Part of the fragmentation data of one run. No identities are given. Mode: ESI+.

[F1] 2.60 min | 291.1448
- DOMINANT: 213.0708, 259.1306
- MINOR: 165.1223, 209.1706, 245.1143, 273.1612
- TRACE: 249.2368

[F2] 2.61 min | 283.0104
- DOMINANT: 89.0247, 133.0263, 177.0745
- MAJOR: 265.0425
- MINOR: 195.0798, 215.0732, 221.2004, 239.1484
- TRACE: 266.1701

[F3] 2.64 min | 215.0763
- DOMINANT: 119.0704
- MAJOR: 101.0669
- MINOR: 97.1106, 137.0636, 165.1110, 183.1300, 197.0402

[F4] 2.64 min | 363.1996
- DOMINANT: 215.0766
- MINOR: 193.0948, 199.1026

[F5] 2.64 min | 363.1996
- DOMINANT: 193.0742, 215.0959
- MAJOR: 281.1034
- MINOR: 296.9788, 303.0725, 327.2437, 345.2278

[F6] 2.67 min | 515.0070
- DOMINANT: 186.9952
- MAJOR: 104.9920, 268.9983
- TRACE: 261.1208

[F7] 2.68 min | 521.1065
- DOMINANT: 186.9952
- MAJOR: 104.9919, 215.0766, 268.9983
- MINOR: 90.0620, 133.0855, 192.8425, 209.9090, 248.9092, 281.7557, 309.7010, 357.1429, 512.4878
- TRACE: 249.1474

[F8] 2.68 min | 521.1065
- DOMINANT: 350.9528
- MAJOR: 461.0709, 504.2861
- MINOR: 439.1245, 503.3770
- TRACE: 267.0524

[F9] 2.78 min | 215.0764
- DOMINANT: 101.1070, 187.2225, 197.1631
- MAJOR: 83.0787, 165.1248, 198.2487
- MINOR: 127.1425

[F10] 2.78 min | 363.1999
- DOMINANT: 215.0766
- MINOR: 163.1112, 193.0938, 199.1026, 267.1743, 327.1949, 332.1274
- TRACE: 128.9541

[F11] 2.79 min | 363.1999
- DOMINANT: 193.0467, 215.0274
- MAJOR: 281.1268, 345.1159
- MINOR: 285.1376, 297.0130, 309.2861, 327.1501
- TRACE: 163.1075, 216.1317, 259.2106, 346.3463

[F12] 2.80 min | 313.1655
- DOMINANT: 215.0764, 231.0678, 274.2037
- MAJOR: 133.9338, 192.1284, 200.0203, 203.8667, 228.8530, 234.7749

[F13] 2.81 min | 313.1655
- DOMINANT: 255.0783, 269.1340, 281.1489
- MAJOR: 193.1324, 227.0108, 231.1318, 239.1682, 253.0180, 267.1986, 277.3265, 295.2426
- MINOR: 123.1465, 135.1273, 138.0908, 150.1951, 153.1167, 178.2275, 182.1197, 185.0516, 198.9381, 203.0110, 209.1527, 211.1705, 219.1897, 237.1821, 251.1569, 254.0721, 259.1917, 270.3143, 271.0660, 279.9993
- TRACE: 179.1865, 206.0183

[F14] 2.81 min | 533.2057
- DOMINANT: 277.0944, 278.0979, 279.1006
- MINOR: 128.9534

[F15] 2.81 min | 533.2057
- DOMINANT: 277.1160, 278.0637, 279.0483

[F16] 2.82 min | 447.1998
- DOMINANT: 277.0915, 278.0583
- MAJOR: 393.0878
- MINOR: 193.1089, 194.1099, 416.1755, 430.1594, 431.0709
- TRACE: 371.2685

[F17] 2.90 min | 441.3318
- DOMINANT: 102.0983, 184.1432, 341.2147, 382.9737
- MAJOR: 140.1121, 258.1431, 302.1727
- MINOR: 128.0899, 301.1796, 380.2863
- TRACE: 123.0771

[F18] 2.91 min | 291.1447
- DOMINANT: 181.0730, 273.2514
- MAJOR: 213.0790, 259.1063
- MINOR: 111.0006, 123.1595, 149.0904, 177.2121, 205.1425, 215.2032, 217.0714, 231.2274, 233.2312, 235.0972, 243.1176, 245.2776, 249.1856, 263.2371, 274.0591
- TRACE: 124.0833, 157.1781, 163.1289, 189.0097, 229.2322, 248.1385, 255.1437

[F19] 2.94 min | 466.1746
- DOMINANT: 393.0860
- MAJOR: 337.0235
- MINOR: 449.1490

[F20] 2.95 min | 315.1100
- DOMINANT: 110.0648, 121.0644, 187.1125, 226.1797, 255.1131, 283.1070, 297.1845
- MAJOR: 100.9721, 130.9608, 144.1509, 189.0798, 191.0661, 233.1076, 242.0118, 260.2274, 270.2026, 287.1569

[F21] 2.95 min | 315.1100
- DOMINANT: 269.1655, 297.1655
- MAJOR: 209.1646, 226.2165, 255.1618, 268.1794, 283.1813, 298.1780
- MINOR: 85.1068, 133.0694, 165.1983, 171.1482, 173.1095, 187.1887, 216.1615, 217.1203, 227.0372, 240.2254, 241.2794, 253.1189, 254.3191, 257.1488, 259.0985, 271.3153, 273.2014, 278.9790, 296.2224
- TRACE: 170.1107, 197.1913, 237.0779, 243.2299, 265.1977, 286.2336

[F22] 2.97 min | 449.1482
- DOMINANT: 337.0233, 393.0859
- MINOR: 260.9920, 449.1479

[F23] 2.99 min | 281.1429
- DOMINANT: 248.1328, 249.1312
- MINOR: 205.1275, 206.1100, 220.1252, 221.1433

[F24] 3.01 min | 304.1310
- DOMINANT: 286.3170, 287.2518
- MAJOR: 271.2249, 272.2709, 285.1982
- MINOR: 121.9743, 127.1294, 143.0676, 144.0474, 145.1135, 146.1509, 203.1842, 206.0303, 214.2353, 222.0944, 227.2127, 242.2005, 243.8556, 245.2238, 257.2832, 258.1787, 260.3240, 261.3137, 267.1970, 275.2659, 276.2146
- TRACE: 198.0517, 216.1321, 259.2717, 262.3049, 288.0664

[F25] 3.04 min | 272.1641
- DOMINANT: 167.1038
- MAJOR: 88.1090, 183.0701

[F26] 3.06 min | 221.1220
- DOMINANT: 221.1217
- MAJOR: 188.0897, 189.0957
- TRACE: 187.0836

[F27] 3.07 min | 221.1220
- DOMINANT: 203.1042
- MAJOR: 189.0956, 193.1388
- MINOR: 123.1330, 133.1506, 143.0025, 151.0376, 161.1097, 163.1367, 165.0336, 175.2150, 177.1900, 179.1118, 185.1458, 188.1122
- TRACE: 62.9455, 99.1007, 111.0843

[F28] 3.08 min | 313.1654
- DOMINANT: 280.1310, 281.1371
- MAJOR: 167.1061, 220.1098, 257.2489, 294.2622, 295.1691
- MINOR: 92.0889, 93.9115, 95.0850, 123.1165, 148.0745, 164.1001, 165.1039, 177.1601, 179.2263, 219.1050, 221.1158, 225.7456, 227.0183, 235.1093, 236.1185, 237.1258, 243.1386, 252.1368, 253.1404, 255.1344, 271.1690, 281.0887, 285.1853

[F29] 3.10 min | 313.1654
- DOMINANT: 280.0916, 281.0612, 295.1644
- MAJOR: 313.1644
- MINOR: 81.0633, 109.1049, 137.1177, 167.1107, 183.1477, 215.1418, 225.1018, 227.2789, 235.1975, 239.1264, 243.1043, 253.1290, 255.0985, 257.2788, 267.0689, 269.2009, 270.2482, 271.1613, 277.3402, 279.1550, 285.1811, 294.2610, 296.1212
- TRACE: 128.0865, 184.2021, 204.8323, 237.1391, 254.0477

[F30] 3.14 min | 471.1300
- DOMINANT: 439.2669, 453.3389
- MAJOR: 438.3007, 454.2526
- MINOR: 222.2317, 223.1722, 224.0724, 341.2470, 359.1643, 381.2940, 389.1706, 399.8974, 410.5031, 411.3430, 413.2426, 415.0841, 426.9513, 435.1302, 452.2757, 462.0563, 462.8836, 464.0368
- TRACE: 312.9669, 327.3091, 365.4062, 386.0900, 396.2902, 429.2841

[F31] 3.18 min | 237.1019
- DOMINANT: 194.0450, 219.1286
- MAJOR: 104.0344
- MINOR: 105.1267, 177.1566, 181.0775, 195.0740, 201.2243, 205.1231, 218.0464, 220.0216
- TRACE: 109.1376, 123.1179

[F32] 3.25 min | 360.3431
- DOMINANT: 216.1235
- MAJOR: 112.9830, 114.0663, 131.9162, 146.0146, 146.1180, 165.0848, 167.0859, 168.0684, 243.8992, 278.9058, 302.2165

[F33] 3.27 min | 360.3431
- DOMINANT: 302.2927
- MAJOR: 328.1159, 342.3226, 343.2278
- MINOR: 278.8084, 300.1258, 300.9666, 302.9824, 325.2078
- TRACE: 297.2199

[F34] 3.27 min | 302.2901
- DOMINANT: 145.0717
- MAJOR: 143.0816
- MINOR: 102.0910, 162.0982
- TRACE: 123.1168, 144.0655

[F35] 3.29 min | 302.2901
- DOMINANT: 285.2279
- MAJOR: 143.0638, 145.0385, 270.2357
- MINOR: 284.2278

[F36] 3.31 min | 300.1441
- DOMINANT: 282.0654, 283.2089
- MAJOR: 143.0934, 145.0867, 193.1511, 268.2207
- MINOR: 160.1976, 193.8392, 215.1520, 240.1700, 242.1795, 254.2243, 255.2086, 258.2847, 263.0269, 264.1595, 269.2384, 272.2933
- TRACE: 129.0760, 212.2166, 224.0809, 238.0117, 240.9942, 255.9660

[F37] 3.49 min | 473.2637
- DOMINANT: 409.1745
- MINOR: 133.0859, 357.1473, 413.1286, 417.0847

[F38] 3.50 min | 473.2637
- DOMINANT: 455.2067, 463.9923
- MAJOR: 409.2421, 413.0323, 456.2807, 467.3333
- MINOR: 357.0110, 401.1502, 410.1664, 414.4933, 415.3021, 417.1749, 429.2545, 464.8442
- TRACE: 373.2179, 391.1301

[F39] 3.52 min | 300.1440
- DOMINANT: 282.1563, 283.1155
- MAJOR: 160.0978, 240.2655, 264.1465
- MINOR: 168.1272, 173.2202, 215.0446, 226.2730, 228.0382, 229.7556, 237.2265, 239.1811, 241.2086, 242.2307, 254.1478, 255.2728, 265.0763, 267.1946, 268.1479, 271.1934, 272.2742, 273.1342, 281.2842, 283.7371
- TRACE: 181.1685, 185.1722, 280.1007

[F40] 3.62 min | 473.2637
- DOMINANT: 409.1746
- MINOR: 133.0855, 357.1469, 393.1273, 413.1303, 417.0852
- TRACE: 431.1471

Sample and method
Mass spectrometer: LTQ Velos ETD
Sample: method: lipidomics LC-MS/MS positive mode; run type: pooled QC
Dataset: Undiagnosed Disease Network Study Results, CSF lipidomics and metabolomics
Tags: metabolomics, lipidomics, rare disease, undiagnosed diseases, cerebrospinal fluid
